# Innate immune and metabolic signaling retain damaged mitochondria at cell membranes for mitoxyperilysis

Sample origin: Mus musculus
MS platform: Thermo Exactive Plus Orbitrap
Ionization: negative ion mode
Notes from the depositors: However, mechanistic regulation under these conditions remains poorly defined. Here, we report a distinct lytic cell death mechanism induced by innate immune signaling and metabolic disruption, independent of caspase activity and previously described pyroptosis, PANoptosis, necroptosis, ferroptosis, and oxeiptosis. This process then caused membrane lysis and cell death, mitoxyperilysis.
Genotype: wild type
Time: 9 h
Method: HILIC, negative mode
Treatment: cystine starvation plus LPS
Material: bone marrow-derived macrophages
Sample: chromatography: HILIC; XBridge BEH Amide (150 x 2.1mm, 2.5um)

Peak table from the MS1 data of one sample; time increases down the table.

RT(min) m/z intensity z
1.01 149.9050 4.0e4 -
1.94 161.9136 7.8e4 -
2.15 98.9490 5.0e5 -
2.15 411.0872 4.7e5 1
2.15 161.0244 2.6e5 1
2.15 489.2769 1.8e5 1
2.15 280.9520 1.6e5 -
2.15 100.9460 1.5e5 -
2.15 299.9422 5.4e4 -
2.15 557.1608 5.2e4 1
2.19 188.9863 8.9e5 1
2.19 105.9894 5.6e5 -
2.19 281.0592 3.4e5 2
2.19 435.9574 2.0e5 -
2.19 79.9568 5.3e4 -
2.19 174.0043 4.1e4 -
2.19 239.0671 3.2e4 -
2.23 203.0019 4.0e5 1
2.23 201.0227 3.5e5 1
2.23 321.2104 3.2e5 1
2.23 349.2417 2.2e5 1
2.23 309.1739 2.0e5 1
2.23 215.0383 1.8e5 1
2.23 335.2259 1.7e5 1
2.23 279.1632 1.2e5 -
2.23 272.1189 1.1e5 2
2.23 307.1945 1.0e5 1
2.23 337.2052 9.1e4 -
2.23 146.9874 7.5e4 -
2.23 377.2729 7.3e4 1
2.23 287.1425 7.0e4 2
2.23 248.9894 7.0e4 -
2.23 347.2260 6.1e4 -
2.23 280.1347 5.9e4 2
2.23 230.9966 5.7e4 -
2.23 107.0500 5.6e4 -
2.23 423.2785 5.2e4 -
2.23 217.0173 4.4e4 -
2.23 188.0066 4.3e4 -
2.23 381.2314 4.3e4 -
2.23 197.0310 4.0e4 -
2.23 199.0070 3.6e4 -
2.23 214.0720 3.5e4 -
2.23 363.2573 2.8e4 -
2.27 274.1247 7.1e4 2
2.27 353.2002 6.0e4 -
2.27 395.2471 3.4e4 -
2.27 269.1390 2.9e4 -
2.32 212.9792 8.4e5 1
2.32 167.0019 5.5e4 -
2.32 463.2884 4.2e4 -
2.32 237.1163 3.2e4 -
2.36 183.0047 4.0e5 1
2.36 162.9824 3.5e5 1
2.36 118.9925 3.5e5 -
2.36 213.9637 3.1e5 1
2.36 209.0852 1.0e5 -
2.36 146.9083 1.0e5 -
2.36 140.0353 8.2e4 -
2.36 259.1112 7.6e4 2
2.36 351.1634 4.6e4 -
2.36 148.9065 4.4e4 -
2.36 223.1007 4.3e4 -
2.36 252.0731 3.7e4 -
2.36 231.0329 3.5e4 -
2.36 168.9996 3.5e4 -
2.36 154.9841 3.1e4 -
2.40 200.9994 8.4e5 1
2.40 265.0748 1.9e5 1
2.40 226.0178 9.6e4 1
2.40 181.0540 9.1e4 -
2.40 216.9941 6.3e4 -
2.40 168.9813 6.2e4 -
2.44 239.0957 3.5e4 -
2.44 481.2987 3.4e4 1
2.44 96.9600 3.4e4 -
2.44 119.9760 3.1e4 -
2.49 212.0022 4.3e5 1
2.49 167.0382 4.4e4 -
2.49 353.2153 3.4e4 1
2.49 197.0203 3.0e4 -
2.53 84.9509 3.2e5 -
2.53 236.0960 2.0e5 1
2.53 242.0127 1.5e5 1
2.53 251.0956 9.3e4 1
2.53 196.0106 7.0e4 -
2.53 153.0226 3.6e4 -
2.57 473.2822 2.8e5 1
2.57 273.1338 4.9e4 1
2.57 154.0509 3.7e4 -
2.57 183.0117 3.0e4 -
2.65 68.9953 5.9e5 1
2.65 139.0070 2.5e5 1
2.65 197.0488 8.0e4 1
2.65 181.9917 2.8e4 -
2.65 283.1369 2.7e4 -
2.70 213.0323 1.3e5 1
2.70 315.1365 4.8e4 1
2.74 181.0176 1.6e5 -
2.74 277.1442 3.9e4 1
2.78 124.9913 7.6e4 -
2.78 183.0331 4.8e4 -
2.78 204.9730 4.1e4 -
2.78 197.0124 3.1e4 -
2.78 193.0539 3.1e4 -
2.87 121.0294 4.8e4 1
2.87 283.2639 4.2e4 1
2.87 311.0916 2.8e4 -
2.91 112.9716 2.2e5 -
2.91 255.2327 4.7e4 -
3.03 249.1493 3.0e4 -
3.03 137.9667 2.7e4 -
3.07 213.0437 1.7e5 1
3.07 199.0069 7.0e4 -
3.07 465.3040 7.0e4 1
3.07 250.0634 6.3e4 -
3.07 392.0747 5.2e4 1
3.07 111.9790 4.5e4 -
3.07 306.0894 4.1e4 -
3.07 305.0814 3.8e4 -
3.07 263.0706 3.7e4 -
3.07 111.9750 3.3e4 -
3.12 310.1044 5.6e4 -
3.12 204.3754 4.9e4 -
3.12 227.9971 4.1e4 -
3.12 250.0606 3.6e4 -
3.12 357.1012 3.2e4 -
3.16 61.9821 3.0e4 -
3.20 212.9790 4.9e4 -
3.20 61.9822 4.5e4 -
3.20 62.0003 3.7e4 -
3.20 112.9799 3.2e4 -
3.24 209.9898 1.4e5 -
3.24 195.9531 7.6e4 -
3.24 62.0007 3.9e4 -
3.28 180.0335 7.0e4 -
3.28 62.0011 4.5e4 -
3.28 61.9747 2.8e4 -
3.32 61.9753 3.7e4 -
3.36 62.0011 3.5e4 -
3.40 61.9928 7.3e4 -
3.40 61.9747 4.9e4 -
3.40 197.8077 3.4e4 -
3.40 61.9826 3.0e4 -
3.45 161.9135 1.1e5 -
3.49 61.9751 4.1e4 -
3.53 146.9659 4.6e5 -
3.53 281.0590 9.6e4 2
3.53 325.1840 8.0e4 1
3.53 62.0005 7.3e4 -
3.53 315.1363 4.4e4 -
3.53 61.9748 4.2e4 -
3.53 339.1997 4.0e4 1
3.53 61.9923 3.0e4 -
3.53 61.9949 2.9e4 -
3.53 61.9741 2.7e4 -
3.57 62.9848 3.0e5 -
3.57 311.1683 6.7e4 1
3.57 195.8106 3.4e4 -
3.61 153.9815 1.9e5 -
3.61 132.8678 5.3e4 -
3.61 61.9752 5.3e4 -
3.61 61.9829 4.5e4 -
3.61 62.0009 4.3e4 -
3.61 377.1200 3.1e4 -
3.61 134.8647 2.8e4 -
3.65 283.1101 7.4e5 1
3.65 297.0467 9.4e4 -
3.65 61.9825 7.7e4 -
3.65 298.9428 4.7e4 -
3.65 62.0005 4.4e4 -
3.69 207.0120 5.7e5 1
3.69 256.0282 1.3e5 -
3.69 223.0281 1.1e5 -
3.69 61.9750 2.9e4 -
3.69 341.1789 2.7e4 -
3.73 185.0277 1.8e5 1
3.73 165.0225 1.6e5 -
3.73 202.0542 1.5e5 -
3.73 239.0594 1.4e5 -
3.73 263.0226 1.3e5 1
3.73 155.0348 4.3e4 -
3.77 155.0019 1.6e5 1
3.77 197.0487 5.7e4 -
3.77 115.0036 5.3e4 -
3.77 156.0301 4.4e4 -
3.77 183.0331 4.4e4 -
3.77 137.9865 4.0e4 -
3.77 258.0799 3.2e4 -
3.77 413.1999 2.7e4 -
3.82 165.0408 5.3e5 -
3.82 443.2472 1.1e5 -
3.82 151.0069 7.2e4 -
3.82 506.2424 6.7e4 -
3.82 479.2235 6.6e4 -
3.82 129.0193 4.8e4 -
3.82 166.0402 3.9e4 -
3.82 149.0093 3.7e4 -
3.82 79.9568 3.5e4 -
3.82 202.0178 3.4e4 -
